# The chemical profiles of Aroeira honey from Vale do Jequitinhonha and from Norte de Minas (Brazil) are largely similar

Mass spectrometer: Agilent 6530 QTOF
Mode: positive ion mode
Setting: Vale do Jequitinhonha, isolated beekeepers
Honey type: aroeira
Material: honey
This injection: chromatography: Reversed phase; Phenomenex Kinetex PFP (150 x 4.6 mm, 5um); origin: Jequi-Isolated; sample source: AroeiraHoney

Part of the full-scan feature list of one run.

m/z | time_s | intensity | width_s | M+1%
279.121 | 721 | 8.7e2 | 8 | -
175.087 | 721 | 8.7e2 | 4 | -
379.202 | 721 | 8.7e2 | 4 | -
405.246 | 722 | 3.0e3 | 12 | -
109.076 | 722 | 1.9e3 | 10 | -
198.149 | 722 | 1.4e3 | 9 | -
319.117 | 722 | 1.3e3 | 3 | -
137.966 | 722 | 9.8e2 | 8 | -
353.302 | 722 | 9.4e2 | 15 | -
233.079 | 722 | 9.4e2 | 4 | -
143.959 | 724 | 2.7e3 | 6 | -
182.985 | 724 | 2.1e3 | 5 | -
115.958 | 724 | 2.0e3 | 7 | -
151.034 | 724 | 1.7e3 | 4 | -
158.003 | 724 | 1.3e3 | 4 | -
157.083 | 724 | 1.0e3 | 7 | -
356.132 | 724 | 1.0e3 | 7 | -
114.065 | 724 | 9.3e2 | 7 | -
341.147 | 724 | 9.9e2 | 6 | -
185.041 | 725 | 2.0e3 | 4 | -
101.965 | 725 | 1.6e3 | 4 | -
125.098 | 725 | 1.4e3 | 5 | -
184.986 | 725 | 1.4e3 | 6 | -
141.091 | 725 | 1.2e3 | 4 | -
221.078 | 725 | 1.1e3 | 5 | -
223.097 | 725 | 1.0e3 | 11 | -
126.989 | 725 | 9.4e2 | 5 | -
227.237 | 725 | 8.8e2 | 4 | -
159.083 | 726 | 2.4e3 | 19 | -
160.077 | 726 | 2.2e3 | 4 | -
111.009 | 726 | 1.9e3 | 6 | -
112.007 | 726 | 1.8e3 | 5 | -
280.163 | 726 | 1.8e3 | 4 | -
127.039 | 726 | 1.6e3 | 6 | -
209.115 | 726 | 1.4e3 | 4 | -
103.077 | 726 | 1.4e3 | 5 | -
285.111 | 726 | 1.3e3 | 6 | -
227.126 | 726 | 1.1e3 | 4 | -
177.957 | 726 | 8.6e2 | 5 | -
149.046 | 726 | 2.2e3 | 3 | -
299.089 | 727 | 3.2e3 | 7 | -
171.102 | 727 | 2.9e3 | 5 | -
195.098 | 727 | 2.1e3 | 7 | -
132.005 | 727 | 1.4e3 | 3 | -
179.068 | 727 | 9.8e2 | 2 | -
616.267 | 727 | 9.7e2 | 2 | -
375.201 | 727 | 1.9e3 | 3 | -
113.964 | 728 | 2.9e3 | 4 | -
